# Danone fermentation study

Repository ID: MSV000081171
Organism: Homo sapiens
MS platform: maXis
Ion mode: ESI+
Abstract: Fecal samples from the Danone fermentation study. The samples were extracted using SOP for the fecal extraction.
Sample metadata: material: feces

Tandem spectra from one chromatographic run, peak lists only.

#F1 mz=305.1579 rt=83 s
strong (>30%): 305.1538
medium (5-30%): 77.0384 105.0339 110.0567 127.0394 144.0645 156.0490 163.1215 184.0409 194.9562 195.0148 197.1662 239.0156 255.0756 260.0027 260.1057 273.8786 283.0230 284.1501 286.0656 303.1356 303.1702

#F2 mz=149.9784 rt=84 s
strong (>30%): 105.0330 149.9782
medium (5-30%): 88.0111 89.0605 105.0694 106.0372 122.0173 129.0327

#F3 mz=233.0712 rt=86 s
strong (>30%): 105.0326 140.9979 209.0631 211.0446 219.0495
medium (5-30%): 95.0863 132.0835 136.0755 161.0586 163.0255 163.0734 176.1011 177.1110 179.0007 183.0143 189.1266 193.0794 196.9840 218.0884 223.8652 226.0991 227.0188

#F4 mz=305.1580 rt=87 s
strong (>30%): 305.1550
medium (5-30%): 81.0315 89.0239 89.0580 94.0635 113.0647 127.0678 137.1000 162.0432 174.0598 183.0509 195.0100 214.0893 215.0250 229.0403 235.0575 246.0772 259.0292 264.8291 289.7080 298.1125 301.0801

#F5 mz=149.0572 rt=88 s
strong (>30%): 105.0335 149.0590
weak (<5%): 77.0357 84.9611 85.0624 88.9544 95.0460 95.9885 97.0996 105.0050 118.0455 125.0271 131.0519 132.0038

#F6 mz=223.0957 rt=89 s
strong (>30%): 223.0940
medium (5-30%): 97.9667 100.9907 105.0309 125.1333 131.0474 148.0475 159.9684 172.9543 176.9772 179.1751 182.9843 201.1283 206.0577 206.1099 211.1335 219.9942

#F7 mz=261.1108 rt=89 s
strong (>30%): 261.1080
medium (5-30%): 109.0631 127.0440 157.0176 165.0210 166.9793 171.0660 188.0746 197.0197 205.0554 211.0541 214.9992 215.0187 215.0424 215.0615 215.1191 221.0863 225.1503 232.0615 238.1095 246.1222 259.0110

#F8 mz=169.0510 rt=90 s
strong (>30%): 141.0533 169.0505
medium (5-30%): 84.9586 90.1187 105.0325 107.0448 109.0587 113.9628 123.0473 126.0263 127.0425 146.1897 160.0566

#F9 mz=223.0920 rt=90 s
strong (>30%): 223.0941
medium (5-30%): 116.9366 143.1087 158.0401 165.0927 182.9528 187.0371 187.0974 188.1248 207.1000 207.1472 210.1476 220.0154
weak (<5%): 105.0319 121.0864 135.0015 178.0867

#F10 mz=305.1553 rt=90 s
strong (>30%): 305.1573
medium (5-30%): 83.0869 135.1151 152.9665 167.1308 170.9939 179.0022 186.1284 283.0228
weak (<5%): 82.0615 154.0828 184.0402 186.0898 210.1002 219.0506 222.0670 226.1219 228.0717 239.1159 257.0732 288.1838 294.1017

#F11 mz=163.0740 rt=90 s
strong (>30%): 105.0319 163.0755
medium (5-30%): 100.1136 104.9948 105.0520 106.8497 116.9691 123.0372 125.0977 130.1248 130.9651 139.9966 140.0262 144.1355 146.0636 161.0111

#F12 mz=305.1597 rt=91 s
strong (>30%): 80.0603 81.0343 81.0695 89.0206 107.0642 138.0621 157.0979 158.1176 160.0810 161.9639 165.0906 169.0134 172.1292 207.1416 216.1048 218.8598 232.1407 255.8193 261.9162 271.1411 283.0300 299.0477

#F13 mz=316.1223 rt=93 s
strong (>30%): 149.0593
medium (5-30%): 105.0338 150.0616

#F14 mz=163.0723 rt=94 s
strong (>30%): 105.0308 163.0753
medium (5-30%): 95.0874 116.0009 139.0119 139.9813 140.0054 144.1389 145.0930

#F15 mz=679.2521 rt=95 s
strong (>30%): 337.1037 365.1370
medium (5-30%): 338.1044 366.1393

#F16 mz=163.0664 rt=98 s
strong (>30%): 105.0316 140.0426
medium (5-30%): 77.0395 84.9587 144.1331 147.0678

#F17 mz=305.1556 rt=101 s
strong (>30%): 305.1558
medium (5-30%): 81.0702 123.0832 133.9548 137.0561 163.0753 169.0603 212.1194 263.0768 283.0457 284.6876 285.0650 303.1320 303.1602
weak (<5%): 84.0783 138.0578 139.0380 154.1142 219.0677 245.1379 281.9786 288.1050

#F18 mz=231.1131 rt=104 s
strong (>30%): 105.0301 143.0723 158.1003 168.0800 169.0880 195.0994 214.0889 231.1142
medium (5-30%): 79.0534 98.0367 104.9082 107.0264 116.0680 144.0744 157.0851 159.1031 179.1024 181.0316 187.1207 195.1400 210.1317 220.0790

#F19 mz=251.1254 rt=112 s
strong (>30%): 251.1229
medium (5-30%): 99.0408 123.1159 141.0944 143.1079 148.0770 148.1156 149.9935 153.0193 163.0507 179.0063 180.0240 183.0496 196.1129 197.0135 197.0869 199.0337 208.1010 211.1112 215.0206 217.1285 219.0175

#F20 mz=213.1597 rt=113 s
strong (>30%): 213.1577
medium (5-30%): 105.0323 120.0668 125.9864 131.9328 137.0560 143.9967 149.0677 150.0606 150.1168 155.1887 158.9246 162.0047 163.0416 182.0365 194.0752 195.1175 195.1466 197.0438 205.0968
weak (<5%): 119.0360 196.1591

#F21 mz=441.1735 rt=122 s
strong (>30%): 441.1723
medium (5-30%): 121.9902 126.0223 208.0546 212.9885 215.0641 226.1206 233.0771 239.1295 267.0551 284.1517 305.0139 310.1643 321.1010 323.1137 346.1287 392.1082 406.4217 408.6827 412.2221 430.1368 439.2103

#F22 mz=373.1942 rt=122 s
strong (>30%): 149.0590 341.1705
medium (5-30%): 85.0829 86.0948 132.1002 143.1179 181.0971 223.0619 224.1051 227.0774 240.1043 247.1512 251.1385 255.0052 291.1550 299.1553 313.1496 339.1594 342.1757 363.2449 371.1382 371.2169

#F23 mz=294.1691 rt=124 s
strong (>30%): 294.1710
medium (5-30%): 147.1248 197.0096 201.1372 225.0923 247.1440 248.1204 256.1169 285.1769
weak (<5%): 129.1098 130.1028 140.0471 166.0864 195.1094 207.0888 209.9916 211.0781 249.0153 270.8838 274.1027 275.1610 278.2224

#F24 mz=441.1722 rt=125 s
strong (>30%): 441.1747
medium (5-30%): 233.0760
weak (<5%): 110.0720 123.0425 193.0177 204.0775 211.1299 221.0988 251.1292 255.0938 259.0713 265.1498 270.9679 272.1360 280.1387 288.0880 291.0347 335.8839 337.1029 400.6526 420.2572 422.1499

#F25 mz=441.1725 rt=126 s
strong (>30%): 441.1713
medium (5-30%): 203.0507 205.0513 233.0811 259.0621 272.1537 274.0406 334.0704 365.1830 438.0305 439.1872
weak (<5%): 111.0411 123.0427 130.0434 149.0581 150.0692 151.0960 175.0378 180.0552 229.1612 253.1033 414.2494

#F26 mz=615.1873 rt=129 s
strong (>30%): 337.1033 338.1067
medium (5-30%): 204.0787 204.1139 299.1577 301.0723 302.0928 339.1040 365.1395 496.2227
weak (<5%): 265.0967 315.0772 331.1545 367.1243 381.0915 390.3416 401.1910 427.0780 497.6790 575.3178 599.2490 613.2552

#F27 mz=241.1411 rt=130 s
strong (>30%): 241.1430
medium (5-30%): 107.0420 110.0690 125.0601 126.0565 128.0592 128.1075 139.0634 145.0820 159.0485 162.0585 168.9220 182.0665 190.0540 195.0270 201.0363 213.0533 216.0765 219.0592 223.1294 225.1244 231.1214

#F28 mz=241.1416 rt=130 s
strong (>30%): 241.1427
medium (5-30%): 84.0792 188.0410 205.1189
weak (<5%): 87.0455 126.0568 132.1065 144.0746 149.0598 175.0542 176.1090 178.0260 188.9274 200.0706 204.1021 207.1381 217.0340 218.1037 223.1227 224.1434 228.0939 236.0531

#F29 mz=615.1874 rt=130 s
strong (>30%): 337.1028 338.1104
medium (5-30%): 301.0766 302.0659 328.0653 339.1133 382.1403 436.4648 502.2127 612.2826 613.1450
weak (<5%): 200.9542 229.0400 299.0814 338.0471 385.0944 477.1317 487.0078 574.1777 585.6570 612.2286

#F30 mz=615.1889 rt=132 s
strong (>30%): 337.1038
medium (5-30%): 301.0755 338.1084

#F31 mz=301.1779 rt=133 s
strong (>30%): 301.1786
medium (5-30%): 107.0478 113.0727 114.1002 129.0711 131.1282 147.1214 177.0544 193.1400 201.1053 202.0762 207.1502 211.1068 212.0176 222.1201 256.1029 258.0363 272.1698 284.0879 297.1063 299.1162 299.1625

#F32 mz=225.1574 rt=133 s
strong (>30%): 207.1493 225.1595
medium (5-30%): 97.9892 99.0409 105.0334 118.9349 166.1825 167.0160 167.0705 181.0539 185.0424 195.0874 208.1543 215.0784
weak (<5%): 79.0512 83.0648 109.0741 161.0908 169.0014 169.0711 209.1490 213.9956

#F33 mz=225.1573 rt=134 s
strong (>30%): 207.1453 225.1599
medium (5-30%): 84.0824 111.0454 122.0609 125.0997 140.0466 148.0451 152.0685 153.1389 156.0934 178.1171 179.1400 179.9914 190.0688 194.0735 199.1373 204.0938 206.0791 208.1478 212.1212 219.0640

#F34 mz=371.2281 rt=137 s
strong (>30%): 89.0585 133.0866 177.1116 371.2266
medium (5-30%): 81.0310 86.0975 154.0794 176.0846 177.0918 183.1183 195.1150 207.0787 209.1416 236.1073 251.0573 313.1207 319.6853 333.1274 350.4252 353.2227 369.1357 369.1690

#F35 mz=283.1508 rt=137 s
strong (>30%): 283.1508
medium (5-30%): 133.1020 197.0181 205.0826 243.1456 265.1397 268.0726
weak (<5%): 96.0482 97.1016 133.0233 143.0819 173.0360 175.9845 195.1036 206.0035 219.0251 238.0702 246.0800 249.1071 267.1559 278.0785 281.1379

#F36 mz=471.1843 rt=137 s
strong (>30%): 471.1824
medium (5-30%): 167.1070 215.0221 227.1064 261.1039 283.1377 315.7767 316.7002 409.0662 443.2050 468.1852 468.2146 469.1968
weak (<5%): 155.0681 225.0581 233.0779 261.1568 279.1263 310.0771 393.9108 396.1421 439.1961

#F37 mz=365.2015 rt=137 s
strong (>30%): 365.1986
medium (5-30%): 85.0606 86.0968 128.0675 161.0638 207.1434 220.1139 233.0687 239.0885 242.0858 258.1514 264.1518 266.0439 286.1413 293.0849 315.0903 323.0648 345.0871 347.1199 357.6737 363.1434 363.2101

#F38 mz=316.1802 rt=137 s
strong (>30%): 149.0594
medium (5-30%): 137.0587 150.0632 316.1824
weak (<5%): 105.0334

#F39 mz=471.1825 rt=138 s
strong (>30%): 471.1836
medium (5-30%): 116.0697 136.0822 164.0859 167.0744 174.0456 182.0590 185.0869 223.0726 236.0597 264.7272 279.1247 283.0872 312.2040 353.2238 375.0864 375.1348 437.1267 452.1866 468.1433 469.1441 469.2420

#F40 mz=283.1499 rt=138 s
strong (>30%): 283.1524
medium (5-30%): 265.1454 281.1374
weak (<5%): 81.0334 110.0587 136.0826 148.0657 149.0587 152.1071 160.9960 165.0067 167.0593 172.0777 194.7890 222.0734 228.7555 237.0998 247.1348 259.0667 266.1496 267.1744 268.0753

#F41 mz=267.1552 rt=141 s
strong (>30%): 267.1563
medium (5-30%): 84.0805 109.0556 114.1028 137.0375 150.0757 169.0638 227.0645 245.0723 249.1196
weak (<5%): 81.0718 84.9570 135.0597 159.0529 176.0494 178.0500 207.0342 207.0825 209.1170 221.1542 240.8451 244.9882

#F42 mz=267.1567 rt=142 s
strong (>30%): 267.1574
medium (5-30%): 233.1548 249.1108 251.1219
weak (<5%): 82.0522 84.0803 151.0791 161.0528 178.0381 178.0578 187.0857 190.0995 191.0553 204.0679 209.1200 225.8042 232.0995 252.0994 254.0341 256.0569 258.0707 260.0791

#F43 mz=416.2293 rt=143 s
strong (>30%): 89.0597 133.0854 216.1233 416.2305
medium (5-30%): 123.1145 150.0608 159.0669 163.0723 177.1130 207.1327 209.1704 225.0909 242.1366 249.1117 271.1628 283.1716 285.0048 292.0290 397.2060 414.1201 414.1576 414.1880

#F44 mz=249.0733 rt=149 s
strong (>30%): 249.0715
medium (5-30%): 165.0799 199.1382 204.0791 231.1064
weak (<5%): 84.0811 106.0701 109.0609 147.1169 151.1131 156.0789 163.0286 167.0504 179.0620 181.0457 185.1237 191.0155 193.0379 197.1073 200.0625 221.0920 222.1013

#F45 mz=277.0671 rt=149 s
strong (>30%): 277.0688
medium (5-30%): 115.0527 118.9252 129.0485 136.9360 139.1141 149.1023 156.1048 171.1075 171.1258 173.0051 211.1496 213.1377 216.1521 223.1395 225.0771 233.1360 235.1007 241.1427 258.1676 259.0876 275.1511

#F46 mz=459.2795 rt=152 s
strong (>30%): 89.0583 133.0857 177.1101 459.2846
medium (5-30%): 131.0691 178.1146 183.0879 221.1400 233.0726 247.0945 322.0800 329.0880 371.2172 372.1846 406.1277 415.2523 425.1285 425.1841 443.1620 456.1934 457.1642 457.2018

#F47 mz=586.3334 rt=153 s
strong (>30%): 586.3381
medium (5-30%): 195.0818 219.0649 239.1316 249.1137 255.1021 297.1165 323.1883 337.0997 352.0959 447.6711 504.1102 543.3305 553.3065 583.2635 583.3256 584.2460
weak (<5%): 278.1190 285.0132 509.2717 540.2904 543.2276

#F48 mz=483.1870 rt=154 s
strong (>30%): 481.2599
medium (5-30%): 87.0441 149.1060 159.0802 190.0598 205.0856 207.1017 235.0853 241.1003 249.1248 269.0926 281.1270 283.1003 285.1092 286.1267 294.1172 334.1584 342.0931 437.0938 442.1949 480.1008 481.1573

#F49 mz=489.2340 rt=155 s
strong (>30%): 489.2349
medium (5-30%): 114.1025 123.0427 181.0483 239.0708 249.0781 253.0882 271.0993 281.1353 313.1079 314.1122 331.1154 341.1017
weak (<5%): 165.0603 211.0710 219.1161 221.0554 261.1064 313.0752 371.2228 372.1127 487.2321

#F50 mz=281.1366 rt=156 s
strong (>30%): 281.1361
medium (5-30%): 109.0596 110.1042 116.0745 123.1109 129.0928 138.0933 139.0339 147.0650 155.0504 177.0903 206.0913 235.1510 240.0113 242.0763 245.8633 247.0911 250.1515 251.1265 255.1366 263.1208 263.1577

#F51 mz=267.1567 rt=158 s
strong (>30%): 267.1570
medium (5-30%): 251.1786
weak (<5%): 81.0688 95.0516 133.1023 137.0939 141.0871 147.0736 150.0599 192.0996 204.0892 215.1023 218.0817 234.1081 240.1076 249.1074 249.1324 250.1872 251.1299 258.0938 259.0187 265.1411

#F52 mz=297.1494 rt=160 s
strong (>30%): 211.0786 237.0878 279.1349 297.1507
medium (5-30%): 156.1181 176.1386 183.0804 203.0931 205.1976 209.0947 219.0740 223.1071 231.0791 233.0836 249.1307 261.1255 265.1122 278.1409 279.1694 279.1960 281.1464 295.1416

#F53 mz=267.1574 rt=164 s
strong (>30%): 267.1563
medium (5-30%): 249.1130
weak (<5%): 99.0416 144.0578 157.0627 159.0825 169.0771 171.0801 173.0582 177.0528 187.0743 199.0747 204.0749 215.0203 216.0785 219.1029 227.1152 249.0697 249.1439 250.1110

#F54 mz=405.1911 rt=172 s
strong (>30%): 167.0714
medium (5-30%): 86.0973 116.0743 136.0783 163.0715 168.0744 170.0405 179.0667 193.0503 193.0830 201.0913 243.1558 247.1054 275.1072 307.1446 357.1621 369.1591 385.1326 387.1873 403.1832 403.2169 405.1914

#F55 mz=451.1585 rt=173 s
strong (>30%): 451.1562
medium (5-30%): 81.0314 84.0804 143.1169 170.0782 179.1041 186.0570 215.0990 228.0663 273.1939 281.1246 292.1124 326.1328 341.1309 394.1765 402.2114 405.1552 406.2686 432.2035 435.1916 443.6955 449.1646

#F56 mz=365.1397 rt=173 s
strong (>30%): 365.1346
medium (5-30%): 236.1315 363.2301
weak (<5%): 117.0779 120.0798 127.0388 137.0589 164.0889 166.0856 166.1384 183.0507 208.0529 213.0861 227.0423 227.1450 249.1061 275.1207 302.1734 346.6718 347.1094 348.2202 363.1905

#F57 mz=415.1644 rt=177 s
strong (>30%): 227.0573 245.0700 263.0780 415.1600
medium (5-30%): 139.1087 153.0514 163.0365 204.0350 210.1145 212.0582 249.1680 251.0961 260.1219 264.0824 281.0865 304.1024 306.1883 332.2039 399.1901 413.2154 413.2588 413.3066

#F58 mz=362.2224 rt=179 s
strong (>30%): 89.0579 133.0842 163.0752 177.1122
medium (5-30%): 80.0523 88.0464 102.0666 105.0316 106.0346 118.0929 124.0805 134.0866 146.0934 155.0967 164.0762 181.0405 199.1270 238.1313 240.0822 273.0916 314.1524 351.1161

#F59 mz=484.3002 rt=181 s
strong (>30%): 484.3030
medium (5-30%): 90.9418 110.0697 156.0836 169.1160 177.1132 180.0953 233.0916 234.0790 245.1418 257.2055 283.1515 311.0915 365.0800 381.1815 390.7830 426.1678 438.2918 440.2935 466.2929 482.1459 482.2464

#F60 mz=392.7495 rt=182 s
strong (>30%): 89.0583 133.0842 155.0993 166.0874 177.1088 221.1407
medium (5-30%): 87.0441 102.0664 134.0891 135.0942 136.0724 144.0749 149.0592 177.0403 188.1035 191.1279 192.0814 210.1123 265.1696 283.1736 346.1732 384.2341

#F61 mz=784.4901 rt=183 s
strong (>30%): 784.4976
medium (5-30%): 87.0428 88.0485 89.0582 133.0806 143.0868 168.0776 177.1100 185.1303 239.1457 245.1635 281.1546 305.1868 383.2064 388.0657 389.0969 469.9447 471.1617 551.7023 685.3220 767.4630 768.4777

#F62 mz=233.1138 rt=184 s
strong (>30%): 233.1126
medium (5-30%): 139.1112 141.1271 145.0123 173.0782 186.0954 208.0917 217.1552 221.0815
weak (<5%): 83.0837 105.0471 118.9663 130.0686 136.0736 139.0488 147.1110 176.0280 185.1081 193.1202 195.0366 201.1453 213.0968

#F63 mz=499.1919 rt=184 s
strong (>30%): 499.1917
medium (5-30%): 107.0512 126.0175 145.0535 162.1010 163.0397 182.0915 259.1420 261.0953 284.1549 341.1559 374.1787 390.2427 414.1090 460.1597 466.0651 483.2234 488.7972 496.2292 497.1848 497.1973 497.2865
